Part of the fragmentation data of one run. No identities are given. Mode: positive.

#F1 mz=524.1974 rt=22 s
91.0558	2
123.0437	12
127.0372	2
132.1023	3
136.0762	74
137.0801	10
145.0478	3
147.0432	8
149.0810	3
165.0546	88
166.0577	8
182.0804	100
183.0845	8
214.0783	14
245.0529	2
276.9989	2
365.1076	4
390.2069	4

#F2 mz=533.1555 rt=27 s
127.0389	18
145.0493	11
182.0335	13
191.0389	64
200.0441	97
209.0481	17
219.0163	11
261.0293	12
263.0605	14
272.0662	44
279.0404	22
281.0702	100
309.0500	6
321.0487	13
362.0965	22
381.0699	8
399.0808	15
441.0891	14

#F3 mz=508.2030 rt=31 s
120.0808	91
121.0845	6
131.0492	5
149.0602	8
166.0862	100
167.0895	11

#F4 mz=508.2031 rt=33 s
103.0543	3
120.0810	97
121.0838	9
131.0483	5
145.0490	3
149.0588	9
166.0861	100
167.0899	11

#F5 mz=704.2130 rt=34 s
127.0407	3
145.0483	7
163.0602	8
185.0413	4
191.0394	2
200.0449	5
203.0524	7
209.0477	3
272.0658	6
281.0698	23
362.0972	20
363.1031	2
365.1053	100
366.1102	9

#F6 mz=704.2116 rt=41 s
145.0501	5
163.0601	7
185.0407	5
200.0437	4
203.0516	5
209.0487	2
272.0656	7
281.0695	19
362.0973	16
365.1052	100
366.1081	12

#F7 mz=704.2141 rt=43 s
145.0506	4
163.0601	7
185.0404	3
200.0449	4
203.0518	6
209.0477	2
272.0660	6
281.0704	17
362.0963	22
365.1060	100
366.1098	9

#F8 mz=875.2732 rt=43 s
200.0491	4
272.0657	5
281.0714	29
362.0964	100
363.0971	5
364.1000	5
365.1061	7
441.0944	6
533.1550	9
533.6547	6

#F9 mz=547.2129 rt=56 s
132.0795	3
146.0585	13
159.0906	3
188.0701	100
189.0741	11
205.0977	27
206.0996	4
279.0365	2

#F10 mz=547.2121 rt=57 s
146.0592	9
147.0626	5
159.0909	4
188.0706	100
189.0756	16
191.0371	3
205.0964	22
206.1013	3

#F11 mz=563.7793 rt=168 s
130.0479	4
136.0759	7
147.0766	25
153.1020	10
179.1182	8
181.0958	12
209.1288	10
227.0993	6
233.1286	9
244.1297	100
245.1285	11
246.1323	5
250.1534	5
278.1485	5
280.1664	11
377.2200	11
407.2281	8
425.2354	5

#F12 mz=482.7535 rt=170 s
70.0650	15
130.0489	18
136.0746	9
147.0752	41
153.1014	16
179.1199	11
181.0972	23
209.1278	15
227.1024	13
227.1359	11
244.1295	100
245.1362	14
246.1364	16
278.1518	12
280.1672	19
377.2184	16
425.2360	10
461.2622	17

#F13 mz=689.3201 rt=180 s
602.0345	4
622.0353	5
689.3205	100

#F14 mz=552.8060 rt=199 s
130.0489	6
132.1011	8
147.0764	29
148.0818	4
179.1173	10
181.1333	9
197.1261	5
209.1278	19
211.1435	4
225.0861	4
227.1025	9
243.1328	6
244.1291	100
245.1334	11
278.1862	4
308.1938	5
419.2660	9
449.2692	7

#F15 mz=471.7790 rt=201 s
70.0673	7
130.0495	15
136.0735	7
147.0764	39
179.1176	12
181.1348	17
183.1480	5
209.1286	26
227.1019	6
227.1406	7
244.1290	100
245.1341	16
246.1330	15
278.1873	9
308.1944	6
322.2102	6
336.1917	6
419.2682	9

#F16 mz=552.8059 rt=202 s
130.0479	6
147.0766	19
181.1328	11
209.1266	13
227.1030	8
244.1282	100
245.1312	11
246.1356	5
419.2714	6

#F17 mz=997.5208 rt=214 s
324.1552	8
411.1890	4
429.2345	4
437.2397	8
472.2403	4
524.2722	4
526.2881	5
552.2664	4
569.2932	100
570.2964	29
571.2982	5
656.3253	23
657.3279	8
752.3828	6
785.3676	4
865.4670	18
866.4704	7
997.5197	57

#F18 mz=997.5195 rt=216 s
213.1596	4
324.1550	9
411.1884	5
437.2384	9
472.2408	6
524.2712	4
526.2856	4
552.2681	5
569.2927	100
570.2957	28
571.2979	5
656.3253	21
657.3274	6
752.3820	6
785.3693	4
865.4662	16
866.4681	7
997.5193	50

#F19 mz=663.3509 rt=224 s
86.0979	15
130.0501	57
147.0765	100
185.1645	73
198.0870	12
213.1598	46
227.1021	11
246.1438	25
324.1551	39
325.1579	9
342.2014	17
409.2441	11
411.1883	13
429.2317	9
437.2392	20
551.2823	16
634.3210	16
652.3305	9

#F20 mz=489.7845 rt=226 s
70.0676	6
129.1016	37
130.0493	15
147.0765	39
169.1322	9
183.1506	7
227.1029	8
244.1286	100
245.1323	11
327.1672	9
398.2392	25
399.2399	9
408.2250	17
424.2192	12
426.2340	27
427.2368	6
440.2526	11
480.2790	7

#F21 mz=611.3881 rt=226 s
72.0830	7
86.0974	5
175.1166	19
185.1663	6
271.1790	11
288.2056	6
370.2509	5
611.3891	100

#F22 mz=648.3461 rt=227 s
86.0983	9
130.0494	51
147.0764	100
148.0789	9
155.0813	9
185.1649	58
198.0874	9
213.1593	32
227.1033	10
246.1440	19
266.1118	8
324.1566	18
381.1772	18
437.2357	12
494.2561	7
510.2175	7
551.2816	7
623.3059	8

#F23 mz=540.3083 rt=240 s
70.0667	10
86.0977	13
141.1015	10
155.1183	22
183.1161	15
183.1504	10
195.1140	8
200.1389	81
201.1410	13
211.1431	8
215.1395	100
216.1409	13
228.1338	10
308.1944	14
312.1925	9
391.2343	13
409.2457	14
537.3039	10

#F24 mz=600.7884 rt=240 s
70.0674	8
104.0524	7
146.0596	8
159.0910	22
179.1185	7
183.1494	13
188.0702	100
189.0732	16
205.0973	37
209.1302	7
211.1433	15
294.1458	12
312.1548	9
415.2332	14
512.2568	7
540.2500	19
542.2600	8
570.2595	16

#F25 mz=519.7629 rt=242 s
70.0672	6
104.0516	5
144.0830	5
146.0594	18
159.0915	20
179.1168	7
183.1133	5
183.1485	19
188.0705	100
189.0737	13
193.0971	6
205.0969	21
209.1275	6
211.1410	6
246.1337	10
294.1456	15
318.1809	5
493.2490	6

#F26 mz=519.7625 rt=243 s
70.0670	9
130.0650	4
146.0609	20
159.0914	19
179.1181	10
183.1473	12
188.0704	100
189.0748	11
193.0980	4
205.0976	16
209.1283	8
228.1259	5
246.1315	11
294.1435	9
439.2205	6
457.2402	5
493.2569	6
512.2545	4

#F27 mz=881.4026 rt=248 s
183.1491	18
212.1020	27
217.0809	20
235.0914	47
331.1273	28
332.1096	22
349.1354	36
475.1794	19
534.2219	27
605.2136	32
605.2540	49
622.2330	48
690.3469	32
718.3400	100
719.3445	45
832.3693	53
833.3730	19
872.3920	18

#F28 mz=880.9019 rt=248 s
183.1494	21
202.0820	22
212.1039	41
217.0817	20
235.0917	50
331.1255	31
332.1118	28
349.1359	38
475.1748	20
534.2189	29
605.2065	37
605.2554	58
622.2315	49
690.3464	37
718.3413	100
719.3414	44
832.3702	55
833.3690	32

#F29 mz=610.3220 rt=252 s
120.0805	15
129.1024	27
143.1176	25
169.0966	12
171.1118	12
186.1233	27
199.1080	15
217.1337	100
218.1354	15
227.1020	57
245.1273	32
326.1720	30
333.1845	18
403.2073	18
403.7079	11
480.2456	23
525.2703	23
525.7686	21

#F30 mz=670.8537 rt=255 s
110.0717	9
136.0753	23
173.1286	61
201.1229	100
202.1260	10
217.1340	18
245.1276	12
270.1194	37
300.1913	47
301.1964	9
337.2238	14
365.2179	11
480.2573	12
502.2768	14
521.2616	9
537.2768	9
634.3305	63
635.3342	25

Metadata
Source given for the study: food metagenome
Mass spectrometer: maXis
Preparation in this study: Standard global foodomics ethanol extraction; C18 reversed-phase UHPLC; Bruker maXis Impact QTOF, positive polarity LC-MS/MS.
Sample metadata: material: yakult original flavor from H mart probiotic drink; extract: ethanol extraction; method: C18 RP-UHPLC, positive mode, Bruker maXis Impact; beverage category: complex
Study: GFOP beverage
